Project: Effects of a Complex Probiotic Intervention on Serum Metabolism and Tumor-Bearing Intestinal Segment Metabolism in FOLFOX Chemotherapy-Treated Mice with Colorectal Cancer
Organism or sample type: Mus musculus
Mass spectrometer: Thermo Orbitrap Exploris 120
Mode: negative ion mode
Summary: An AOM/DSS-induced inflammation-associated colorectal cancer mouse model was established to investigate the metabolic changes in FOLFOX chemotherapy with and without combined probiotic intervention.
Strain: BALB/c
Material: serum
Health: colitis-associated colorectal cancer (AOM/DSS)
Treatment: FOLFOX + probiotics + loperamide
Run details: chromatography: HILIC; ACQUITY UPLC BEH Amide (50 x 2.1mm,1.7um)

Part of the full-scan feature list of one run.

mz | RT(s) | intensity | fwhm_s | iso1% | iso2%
277.036 | 249 | 2.7e4 | 7 | - | -
157.087 | 249 | 2.6e4 | 7 | - | -
199.133 | 249 | 2.4e4 | 11 | - | -
330.891 | 249 | 3.7e5 | 3 | - | -
274.104 | 249 | 3.7e5 | 4 | 10 | -
304.981 | 249 | 2.6e5 | 2 | - | -
158.993 | 249 | 2.5e5 | 7 | - | -
112.937 | 249 | 1.3e5 | 5 | - | -
358.839 | 249 | 1.2e5 | 4 | - | -
478.789 | 249 | 1.1e5 | 4 | - | -
238.891 | 249 | 1.0e5 | 5 | - | -
272.918 | 249 | 1.0e5 | 2 | - | -
312.880 | 249 | 8.7e4 | 4 | - | -
374.813 | 249 | 8.5e4 | 5 | - | -
207.014 | 249 | 8.5e4 | 5 | - | -
372.071 | 249 | 7.5e4 | 4 | - | -
230.981 | 249 | 5.7e4 | 4 | - | -
714.675 | 249 | 4.9e4 | 3 | - | -
116.982 | 249 | 4.2e4 | 5 | - | -
286.970 | 249 | 4.2e4 | 4 | - | -
218.944 | 249 | 3.1e4 | 5 | - | -
105.989 | 249 | 2.7e4 | 20 | - | -
307.263 | 249 | 2.7e4 | 14 | - | -
348.915 | 250 | 6.8e5 | 2 | 20 | 6
269.942 | 250 | 6.3e5 | 3 | - | -
101.024 | 250 | 5.5e5 | 26 | - | -
254.910 | 250 | 3.8e5 | 2 | - | -
253.913 | 250 | 3.8e5 | 3 | - | -
312.855 | 250 | 3.5e5 | 3 | - | -
312.985 | 250 | 3.1e5 | 3 | 11 | -
271.938 | 250 | 2.9e5 | 2 | - | -
310.854 | 250 | 2.5e5 | 2 | - | -
309.855 | 250 | 2.0e5 | 5 | - | -
306.856 | 250 | 1.9e5 | 3 | - | -
177.003 | 250 | 1.8e5 | 3 | - | -
347.919 | 250 | 1.7e5 | 2 | - | -
272.935 | 250 | 1.6e5 | 5 | - | -
260.872 | 250 | 1.5e5 | 3 | - | -
240.870 | 250 | 1.5e5 | 2 | - | -
135.029 | 250 | 1.5e5 | 3 | - | -
390.832 | 250 | 1.5e5 | 2 | - | -
348.901 | 250 | 1.5e5 | 3 | - | -
372.970 | 250 | 1.4e5 | 2 | - | -
220.939 | 250 | 1.3e5 | 5 | - | -
311.855 | 250 | 1.3e5 | 2 | - | -
235.008 | 250 | 1.2e5 | 4 | - | -
308.854 | 250 | 1.2e5 | 2 | - | -
200.944 | 250 | 9.8e4 | 6 | - | -
237.870 | 250 | 9.8e4 | 2 | - | -
388.831 | 250 | 9.7e4 | 2 | - | -
234.871 | 250 | 9.5e4 | 2 | - | -
238.869 | 250 | 9.5e4 | 3 | - | -
387.832 | 250 | 9.0e4 | 2 | - | -
426.894 | 250 | 8.8e4 | 2 | - | -
197.957 | 250 | 8.4e4 | 3 | - | -
384.833 | 250 | 8.3e4 | 2 | - | -
233.077 | 250 | 7.5e4 | 4 | - | -
283.067 | 250 | 6.9e4 | 7 | - | -
239.871 | 250 | 6.9e4 | 2 | - | -
294.992 | 250 | 6.8e4 | 6 | - | -
311.989 | 250 | 6.2e4 | 3 | - | -
236.870 | 250 | 5.6e4 | 3 | - | -
181.937 | 250 | 5.6e4 | 4 | - | -
390.962 | 250 | 5.1e4 | 4 | - | -
138.970 | 250 | 4.3e4 | 5 | - | -
208.937 | 250 | 4.2e4 | 5 | - | -
242.872 | 250 | 3.9e4 | 3 | - | -
321.062 | 250 | 3.9e4 | 3 | - | -
138.987 | 250 | 3.7e4 | 8 | - | -
153.991 | 250 | 3.5e4 | 3 | - | -
148.954 | 250 | 2.7e4 | 2 | - | -
296.085 | 250 | 2.7e4 | 5 | - | -
303.130 | 250 | 2.5e4 | 4 | - | -
329.248 | 250 | 2.5e4 | 13 | - | -
88.988 | 251 | 1.6e6 | 11 | - | -
287.952 | 251 | 1.3e6 | 3 | - | -
366.926 | 251 | 9.5e5 | 3 | 19 | 10
314.964 | 251 | 7.7e5 | 3 | - | -
210.972 | 251 | 7.6e5 | 36 | - | -
330.996 | 251 | 6.1e5 | 3 | 13 | 7
289.948 | 251 | 5.6e5 | 3 | 13 | -
272.882 | 251 | 4.7e5 | 3 | - | -
282.975 | 251 | 3.7e5 | 6 | - | -
236.987 | 251 | 3.7e5 | 4 | - | -
290.945 | 251 | 3.2e5 | 3 | - | -
115.003 | 251 | 3.1e5 | 11 | - | -
198.953 | 251 | 3.1e5 | 4 | - | -
365.930 | 251 | 2.4e5 | 3 | - | -
209.975 | 251 | 2.0e5 | 37 | - | -
313.968 | 251 | 1.9e5 | 3 | - | -
132.030 | 251 | 1.8e5 | 19 | - | -
329.999 | 251 | 1.6e5 | 3 | - | -
444.903 | 251 | 1.4e5 | 3 | - | -
408.973 | 251 | 1.3e5 | 3 | - | -
333.058 | 251 | 1.2e5 | 3 | - | -
235.991 | 251 | 1.0e5 | 4 | - | -
273.882 | 251 | 9.8e4 | 3 | - | -
166.014 | 251 | 9.3e4 | 12 | - | -
192.961 | 251 | 8.8e4 | 3 | - | -
281.978 | 251 | 8.0e4 | 7 | - | -
282.948 | 251 | 6.4e4 | 8 | - | -
392.941 | 251 | 6.2e4 | 3 | - | -
122.024 | 251 | 4.7e4 | 13 | - | -
283.974 | 251 | 4.7e4 | 3 | - | -
327.001 | 251 | 4.6e4 | 2 | - | -
211.971 | 251 | 4.2e4 | 3 | - | -
264.965 | 251 | 4.2e4 | 4 | - | -
316.960 | 251 | 4.2e4 | 3 | - | -
216.964 | 251 | 4.0e4 | 3 | - | -
360.952 | 251 | 3.9e4 | 3 | - | -
378.963 | 251 | 2.7e4 | 2 | - | -
364.950 | 251 | 2.6e4 | 9 | - | -
181.009 | 251 | 2.5e4 | 33 | - | -
262.953 | 252 | 2.4e5 | 8 | - | -
200.965 | 252 | 1.1e5 | 14 | - | -
261.001 | 252 | 8.0e4 | 5 | - | -
340.930 | 252 | 6.9e4 | 10 | - | -
212.969 | 252 | 2.8e4 | 18 | - | -
111.008 | 253 | 6.8e5 | 2 | 6 | -
85.029 | 253 | 6.1e5 | 2 | 4 | -
243.895 | 253 | 3.0e4 | 10 | - | -
171.006 | 253 | 3.9e5 | 9 | 4 | 18
187.024 | 253 | 5.2e4 | 7 | - | -
260.088 | 254 | 3.1e4 | 6 | - | -
356.993 | 254 | 2.9e4 | 11 | - | -
141.017 | 255 | 1.1e6 | 7 | - | -
212.980 | 255 | 4.3e5 | 2 | - | -
303.083 | 255 | 3.5e5 | 3 | - | -
285.072 | 255 | 2.4e5 | 2 | - | -
173.965 | 255 | 1.3e5 | 40 | - | -
110.970 | 255 | 7.2e4 | 10 | - | -
101.981 | 255 | 6.3e4 | 42 | - | -
132.995 | 256 | 5.9e4 | 33 | - | -
138.980 | 256 | 5.2e4 | 9 | - | -
189.040 | 256 | 6.0e4 | 4 | - | -
329.029 | 256 | 4.2e4 | 3 | - | -
209.009 | 256 | 2.8e4 | 3 | - | -
595.770 | 258 | 1.8e5 | 4 | 53 | -
143.991 | 258 | 6.8e4 | 41 | - | -
229.010 | 258 | 5.9e4 | 2 | - | -
300.048 | 258 | 4.6e4 | 9 | - | -
246.981 | 258 | 2.5e4 | 25 | - | -
175.024 | 259 | 1.2e6 | 4 | 7 | 2
157.014 | 259 | 1.4e5 | 3 | - | -
217.991 | 259 | 3.8e4 | 28 | - | -
467.090 | 261 | 4.0e4 | 4 | - | -
88.988 | 262 | 5.3e5 | 11 | - | -
103.040 | 262 | 9.0e4 | 4 | - | -
274.975 | 262 | 3.2e4 | 31 | - | -
616.192 | 264 | 7.9e4 | 4 | 80 | -
794.823 | 264 | 7.0e4 | 3 | 81 | -
275.088 | 265 | 3.5e4 | 5 | - | -
673.280 | 266 | 7.5e4 | 3 | 64 | -
710.814 | 267 | 3.0e5 | 5 | 75 | -
158.993 | 267 | 1.6e5 | 5 | - | -
660.291 | 268 | 1.9e5 | 3 | 63 | -
239.039 | 268 | 1.0e5 | 42 | - | -
344.957 | 268 | 2.5e4 | 30 | - | -
174.988 | 269 | 1.9e5 | 18 | 5 | -
494.682 | 269 | 4.4e4 | 5 | 37 | -
289.115 | 269 | 3.2e4 | 6 | - | -
141.017 | 271 | 7.3e5 | 3 | - | -
781.317 | 272 | 2.1e5 | 3 | 82 | -
803.829 | 273 | 7.6e4 | 2 | - | -
696.283 | 273 | 5.4e4 | 3 | 37 | -
299.005 | 273 | 3.2e4 | 39 | - | -
203.103 | 273 | 6.9e4 | 16 | - | -
840.833 | 273 | 6.3e4 | 4 | 76 | -
259.022 | 273 | 6.1e4 | 12 | - | -
837.829 | 273 | 5.2e4 | 4 | 95 | -
818.851 | 274 | 1.5e6 | 5 | 81 | -
141.016 | 274 | 8.8e5 | 8 | - | -
101.024 | 274 | 6.3e5 | 7 | 5 | -
768.328 | 274 | 5.0e5 | 5 | 84 | -
829.842 | 274 | 1.4e5 | 5 | 96 | -
196.994 | 274 | 1.1e5 | 69 | - | -
545.565 | 274 | 9.9e4 | 4 | 86 | -
90.984 | 274 | 5.4e4 | 4 | - | -
779.319 | 274 | 4.9e4 | 4 | 71 | -
91.040 | 274 | 4.1e4 | 5 | - | -
511.883 | 274 | 3.2e4 | 3 | 91 | -
851.824 | 274 | 3.1e4 | 4 | - | -
178.983 | 274 | 3.0e4 | 46 | - | -
1089.025 | 275 | 4.6e4 | 11 | - | -
673.705 | 275 | 4.6e4 | 5 | 64 | -
154.975 | 275 | 3.6e4 | 17 | - | -
787.314 | 275 | 3.2e4 | 9 | 91 | -
848.820 | 275 | 2.4e4 | 5 | - | -
117.019 | 276 | 1.6e5 | 25 | - | -
896.902 | 276 | 8.0e4 | 5 | 84 | -
796.323 | 276 | 6.7e4 | 4 | 100 | -
967.910 | 276 | 5.8e4 | 12 | - | -
1088.901 | 277 | 7.6e4 | 16 | - | -
967.688 | 277 | 6.8e4 | 12 | - | -
899.877 | 277 | 6.4e4 | 3 | - | -
1088.775 | 277 | 5.7e4 | 19 | - | -
140.011 | 277 | 4.4e4 | 12 | - | -
805.828 | 277 | 4.0e4 | 6 | 53 | -
1089.150 | 277 | 4.0e4 | 5 | - | -
327.001 | 277 | 2.4e4 | 12 | - | -
